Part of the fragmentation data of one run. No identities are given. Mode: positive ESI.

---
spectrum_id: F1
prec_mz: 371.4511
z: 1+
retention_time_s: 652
msms:
  147.163: 100
  240.954: 7
  241.234: 28
  247.304: 2
  258.742: 3
  259.232: 61
  264.273: 3
  315.304: 3
  354.023: 2
  355.178: 10

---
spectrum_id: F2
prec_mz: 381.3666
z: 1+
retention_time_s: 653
msms:
  161.153: 7
  163.157: 23
  169.169: 14
  171.177: 12
  173.139: 26
  179.162: 15
  181.196: 17
  183.201: 6
  184.216: 7
  187.102: 9
  197.171: 56
  199.188: 18
  201.109: 15
  205.191: 10
  215.220: 72
  217.200: 9
  221.120: 8
  225.130: 29
  229.177: 15
  233.173: 13
  243.170: 100
  247.261: 8
  261.199: 80
  265.146: 6
  275.180: 41
  279.176: 8
  293.175: 11
  363.323: 6

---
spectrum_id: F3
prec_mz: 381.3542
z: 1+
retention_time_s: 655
msms:
  129.141: 9
  147.179: 6
  149.192: 7
  157.176: 11
  161.137: 9
  171.134: 6
  173.166: 6
  181.150: 24
  183.150: 7
  187.152: 12
  189.074: 7
  193.159: 10
  197.174: 32
  199.160: 22
  201.226: 7
  215.174: 63
  217.095: 8
  221.192: 14
  225.144: 31
  229.026: 7
  231.162: 6
  243.162: 100
  247.210: 9
  261.176: 50
  275.261: 30
  293.196: 15
  331.243: 7
  363.243: 12

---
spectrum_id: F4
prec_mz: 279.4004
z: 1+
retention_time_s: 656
msms:
  149.122: 100
  173.148: 3
  187.117: 4
  201.086: 6
  205.105: 34
  215.179: 3
  219.135: 74
  221.179: 2
  233.273: 2
  255.994: 3
  257.867: 5

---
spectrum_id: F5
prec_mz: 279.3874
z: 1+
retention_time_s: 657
msms:
  147.086: 7
  149.091: 96
  173.167: 4
  190.180: 3
  201.173: 8
  205.158: 47
  219.113: 100
  225.930: 2
  233.086: 3
  243.213: 6
  261.305: 4

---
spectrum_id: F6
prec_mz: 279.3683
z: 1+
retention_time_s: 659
msms:
  149.144: 72
  201.133: 20
  205.125: 35
  215.116: 2
  219.123: 100
  221.051: 5
  237.211: 3
  255.867: 6
  261.199: 8

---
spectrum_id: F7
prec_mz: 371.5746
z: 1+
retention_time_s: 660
msms:
  129.163: 100
  147.179: 44
  241.197: 13
  259.244: 19
  312.216: 4
  355.090: 7
  356.180: 2

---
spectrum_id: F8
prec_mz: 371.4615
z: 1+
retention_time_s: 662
msms:
  113.055: 2
  129.160: 100
  147.174: 51
  148.181: 3
  240.887: 7
  241.264: 18
  245.273: 3
  259.252: 36
  311.180: 2
  354.244: 5
  355.173: 11

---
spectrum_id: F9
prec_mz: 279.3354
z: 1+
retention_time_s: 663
msms:
  149.116: 93
  150.117: 3
  201.097: 8
  204.866: 12
  205.129: 46
  215.052: 7
  219.157: 100
  223.148: 2
  261.169: 2

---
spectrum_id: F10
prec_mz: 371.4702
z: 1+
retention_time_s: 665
msms:
  147.148: 100
  148.148: 2
  223.136: 13
  241.234: 43
  259.240: 89
  355.206: 7
  359.941: 3

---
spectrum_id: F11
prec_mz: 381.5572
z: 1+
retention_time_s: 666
msms:
  149.117: 5
  163.154: 5
  165.151: 5
  169.183: 5
  173.190: 13
  179.188: 8
  181.201: 21
  183.088: 4
  187.170: 17
  197.153: 40
  201.210: 14
  203.150: 5
  205.182: 6
  215.201: 51
  217.242: 3
  221.112: 5
  225.137: 28
  233.145: 8
  243.112: 100
  244.086: 4
  247.223: 6
  261.187: 68
  275.191: 23
  279.175: 17
  293.168: 14
  332.305: 3
  349.258: 6
  363.271: 4

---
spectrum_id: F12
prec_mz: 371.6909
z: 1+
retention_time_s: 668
msms:
  130.148: 2
  147.187: 100
  148.018: 4
  167.180: 5
  205.242: 4
  241.249: 16
  259.270: 76
  286.117: 2
  354.283: 5
  355.121: 5
  356.086: 2

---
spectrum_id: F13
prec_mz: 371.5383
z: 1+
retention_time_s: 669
msms:
  115.117: 3
  147.173: 100
  157.024: 7
  241.209: 59
  259.327: 63
  284.993: 6
  354.398: 7
  355.159: 8
  356.086: 8

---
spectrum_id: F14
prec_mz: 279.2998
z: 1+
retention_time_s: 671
msms:
  117.148: 6
  149.175: 100
  197.054: 2
  201.085: 14
  204.799: 7
  205.137: 59
  215.260: 7
  219.132: 71
  220.211: 2
  243.128: 4
  261.222: 9

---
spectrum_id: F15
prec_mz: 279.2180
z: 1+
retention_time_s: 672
msms:
  149.166: 100
  150.117: 2
  201.162: 10
  203.055: 5
  205.203: 35
  215.238: 2
  219.134: 78
  223.118: 4
  255.942: 2

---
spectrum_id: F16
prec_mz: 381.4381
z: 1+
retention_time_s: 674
msms:
  143.184: 7
  149.089: 7
  161.157: 14
  163.150: 15
  169.196: 9
  173.226: 18
  179.185: 13
  181.146: 25
  187.178: 16
  193.186: 12
  197.178: 28
  199.171: 21
  201.180: 29
  205.221: 10
  215.196: 68
  221.137: 7
  225.189: 24
  233.155: 14
  243.188: 100
  247.252: 11
  261.201: 69
  262.199: 8
  275.255: 15
  279.241: 12
  293.219: 24
  353.898: 8
  363.198: 13
  363.867: 11

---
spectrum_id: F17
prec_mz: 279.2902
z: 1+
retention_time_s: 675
msms:
  149.135: 100
  201.164: 7
  205.152: 25
  215.148: 5
  219.115: 60
  250.273: 5
  261.220: 6

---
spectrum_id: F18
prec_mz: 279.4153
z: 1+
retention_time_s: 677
msms:
  137.148: 2
  149.124: 100
  191.148: 3
  201.175: 11
  202.086: 4
  205.120: 70
  215.211: 4
  219.103: 100
  223.132: 2
  233.117: 7
  242.773: 4
  261.211: 7

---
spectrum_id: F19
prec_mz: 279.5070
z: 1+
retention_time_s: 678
msms:
  149.099: 91
  154.054: 3
  167.061: 2
  201.149: 16
  205.112: 50
  215.148: 3
  219.118: 100
  223.174: 11
  243.199: 5

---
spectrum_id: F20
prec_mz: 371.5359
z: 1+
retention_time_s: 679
msms:
  147.186: 100
  164.867: 5
  241.009: 12
  241.298: 10
  259.261: 79
  354.368: 4
  355.150: 5

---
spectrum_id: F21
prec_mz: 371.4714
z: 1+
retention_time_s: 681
msms:
  146.856: 5
  147.167: 100
  147.836: 2
  240.829: 3
  241.242: 20
  259.262: 67
  353.242: 3
  354.368: 3
  355.140: 9

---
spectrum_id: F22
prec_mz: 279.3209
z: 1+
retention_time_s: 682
msms:
  149.088: 75
  167.175: 4
  177.095: 2
  187.223: 2
  191.130: 12
  201.143: 26
  205.134: 25
  215.209: 5
  219.107: 100
  243.273: 2
  261.086: 4

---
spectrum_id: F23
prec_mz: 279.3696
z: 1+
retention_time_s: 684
msms:
  121.117: 6
  149.138: 100
  201.186: 11
  205.071: 29
  205.207: 6
  215.117: 3
  219.134: 100
  220.992: 3
  233.180: 6
  238.117: 2
  261.152: 11

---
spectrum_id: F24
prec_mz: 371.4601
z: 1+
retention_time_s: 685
msms:
  129.173: 100
  147.155: 77
  197.179: 2
  241.248: 28
  259.281: 63
  354.360: 6
  355.130: 8

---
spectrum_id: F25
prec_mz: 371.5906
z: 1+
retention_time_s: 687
msms:
  129.171: 100
  147.156: 66
  241.004: 2
  241.288: 9
  258.931: 3
  259.281: 37
  269.055: 3
  354.236: 5
  355.099: 3

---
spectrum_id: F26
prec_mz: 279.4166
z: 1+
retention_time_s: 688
msms:
  149.119: 100
  171.211: 7
  201.140: 5
  205.134: 56
  219.090: 71
  243.095: 6
  255.993: 6

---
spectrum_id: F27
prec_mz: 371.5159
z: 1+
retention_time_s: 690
msms:
  129.163: 100
  147.185: 54
  161.148: 2
  241.273: 19
  259.285: 33
  350.982: 4
  354.305: 2
  355.170: 6

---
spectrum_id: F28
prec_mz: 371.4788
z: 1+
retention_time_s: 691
msms:
  147.160: 100
  240.931: 11
  241.174: 35
  259.287: 58
  353.389: 7
  355.057: 8

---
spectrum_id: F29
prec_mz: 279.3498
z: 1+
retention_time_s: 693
msms:
  149.110: 100
  173.148: 3
  191.179: 6
  201.224: 13
  204.778: 8
  205.130: 43
  219.171: 87
  223.117: 4
  243.062: 4
  251.148: 3
  255.961: 4
  261.194: 21

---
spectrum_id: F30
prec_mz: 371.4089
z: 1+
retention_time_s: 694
msms:
  147.154: 100
  159.148: 3
  241.192: 41
  259.214: 77
  265.211: 3
  281.242: 8
  329.836: 3
  354.242: 5
  354.867: 5
  355.181: 9

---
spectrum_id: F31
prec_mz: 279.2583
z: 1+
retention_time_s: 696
msms:
  149.151: 89
  161.211: 5
  179.117: 2
  197.211: 3
  201.101: 18
  205.222: 32
  219.136: 100
  223.258: 5
  242.086: 2
  243.169: 12
  249.211: 2
  264.242: 2

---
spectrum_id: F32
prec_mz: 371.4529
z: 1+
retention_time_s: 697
msms:
  147.157: 100
  223.241: 3
  241.229: 52
  259.208: 71
  309.367: 3
  335.336: 4
  352.025: 4
  353.398: 5
  353.929: 2
  354.276: 2

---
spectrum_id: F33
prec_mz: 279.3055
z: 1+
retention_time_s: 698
msms:
  149.116: 74
  201.110: 11
  205.137: 47
  217.210: 4
  219.101: 100
  223.236: 4
  243.179: 7
  261.190: 9

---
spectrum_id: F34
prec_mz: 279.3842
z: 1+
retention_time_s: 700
msms:
  145.148: 5
  149.137: 75
  167.117: 3
  191.067: 4
  201.129: 9
  205.134: 58
  217.148: 3
  219.130: 100
  223.097: 16
  255.906: 2
  261.180: 5

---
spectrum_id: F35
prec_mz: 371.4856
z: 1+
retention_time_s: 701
msms:
  129.170: 100
  147.148: 55
  223.207: 4
  241.245: 8
  259.257: 44
  353.305: 2
  355.144: 4

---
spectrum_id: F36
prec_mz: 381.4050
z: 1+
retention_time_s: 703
msms:
  143.187: 7
  161.165: 7
  163.157: 10
  166.148: 5
  171.164: 17
  177.179: 8
  179.066: 5
  181.196: 35
  183.164: 5
  187.150: 13
  189.236: 10
  197.150: 39
  200.071: 5
  201.150: 23
  203.196: 11
  215.171: 78
  217.217: 9
  221.273: 5
  225.180: 43
  243.176: 100
  247.159: 6
  257.242: 5
  261.195: 92
  275.216: 24
  279.086: 5
  331.336: 7
  353.898: 7
  363.175: 4

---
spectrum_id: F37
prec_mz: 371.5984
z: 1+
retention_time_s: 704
msms:
  129.167: 100
  147.184: 49
  240.799: 3
  241.220: 37
  249.242: 2
  259.248: 45
  313.336: 2
  355.149: 11

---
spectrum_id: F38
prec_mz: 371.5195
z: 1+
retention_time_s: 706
msms:
  129.154: 100
  147.138: 52
  165.805: 4
  241.247: 16
  259.298: 33
  265.211: 3
  267.179: 3
  307.180: 3

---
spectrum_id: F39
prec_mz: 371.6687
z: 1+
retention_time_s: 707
msms:
  147.165: 100
  240.857: 3
  241.227: 35
  259.290: 53
  342.992: 3
  355.137: 8
  356.089: 3

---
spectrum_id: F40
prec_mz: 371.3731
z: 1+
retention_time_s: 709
msms:
  142.978: 10
  147.182: 100
  225.210: 3
  241.190: 43
  259.248: 97
  264.086: 5
  311.898: 3
  355.152: 15

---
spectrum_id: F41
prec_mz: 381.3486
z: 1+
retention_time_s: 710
msms:
  147.147: 5
  161.158: 10
  163.092: 9
  173.119: 13
  179.156: 5
  181.139: 26
  183.206: 11
  187.129: 16
  191.055: 6
  197.193: 25
  199.161: 22
  201.185: 24
  205.174: 6
  214.086: 5
  215.173: 54
  217.119: 8
  219.142: 7
  221.259: 6
  225.156: 35
  233.249: 5
  243.159: 100
  247.113: 6
  261.153: 72
  275.137: 35
  279.224: 12
  293.152: 22
  332.180: 5
  337.398: 5

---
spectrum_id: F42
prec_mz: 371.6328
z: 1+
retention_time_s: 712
msms:
  129.170: 100
  147.147: 62
  223.167: 9
  240.825: 6
  241.193: 18
  259.282: 53
  315.199: 3
  355.040: 11

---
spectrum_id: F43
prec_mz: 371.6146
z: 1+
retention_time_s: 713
msms:
  129.153: 100
  147.157: 52
  222.766: 2
  241.234: 18
  258.944: 5
  259.267: 35
  329.998: 2
  354.273: 2
  355.124: 7
  356.180: 4

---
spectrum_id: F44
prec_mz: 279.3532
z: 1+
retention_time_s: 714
msms:
  149.128: 63
  189.929: 4
  201.157: 11
  205.134: 47
  218.773: 2
  219.099: 100
  233.116: 3
  243.191: 13
  251.961: 4
  255.940: 11

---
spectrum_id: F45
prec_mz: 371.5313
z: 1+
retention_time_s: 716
msms:
  129.171: 100
  147.178: 42
  241.279: 24
  259.257: 31
  355.167: 5

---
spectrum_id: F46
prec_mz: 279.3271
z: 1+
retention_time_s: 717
msms:
  149.130: 84
  159.117: 2
  167.117: 4
  201.133: 11
  204.179: 4
  205.140: 56
  215.166: 13
  219.155: 100
  237.242: 2
  243.180: 5
  255.898: 5
  260.304: 3
  260.932: 5
  261.180: 3
  264.180: 3

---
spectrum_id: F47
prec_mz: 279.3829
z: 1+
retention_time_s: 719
msms:
  119.148: 2
  149.133: 88
  167.089: 3
  173.086: 3
  201.137: 8
  204.148: 2
  204.792: 3
  205.173: 33
  219.159: 100
  221.023: 3
  221.992: 2
  223.180: 2
  243.150: 18
  262.991: 2

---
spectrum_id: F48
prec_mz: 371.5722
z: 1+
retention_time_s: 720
msms:
  147.194: 100
  240.890: 6
  241.239: 52
  242.180: 6
  259.288: 75
  269.023: 3
  283.336: 4
  353.291: 5
  354.258: 15
  355.210: 5

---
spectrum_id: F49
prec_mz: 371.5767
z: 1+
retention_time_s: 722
msms:
  129.165: 100
  147.157: 48
  241.231: 12
  259.320: 34
  329.804: 4
  355.169: 4

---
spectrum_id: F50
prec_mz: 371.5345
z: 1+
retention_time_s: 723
msms:
  199.211: 5
  218.179: 3
  221.148: 2
  223.211: 8
  241.237: 92
  259.303: 100
  265.242: 4
  335.307: 19
  339.367: 5
  352.929: 7
  353.340: 5
  355.220: 19

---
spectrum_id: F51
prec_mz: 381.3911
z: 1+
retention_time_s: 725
msms:
  133.132: 3
  149.146: 3
  161.071: 5
  163.130: 6
  173.152: 6
  175.094: 8
  179.184: 13
  181.192: 25
  182.148: 5
  184.232: 4
  187.197: 9
  191.149: 9
  193.187: 7
  197.192: 39
  201.177: 19
  205.228: 10
  215.185: 51
  217.131: 7
  219.132: 7
  221.109: 4
  225.156: 27
  243.179: 100
  247.293: 9
  261.199: 48
  275.222: 32
  279.219: 10
  293.184: 13
  325.195: 4

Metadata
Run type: blank
Method: positive mode, ion trap
Dataset: C.lacinia e T. diversifolia
Accession: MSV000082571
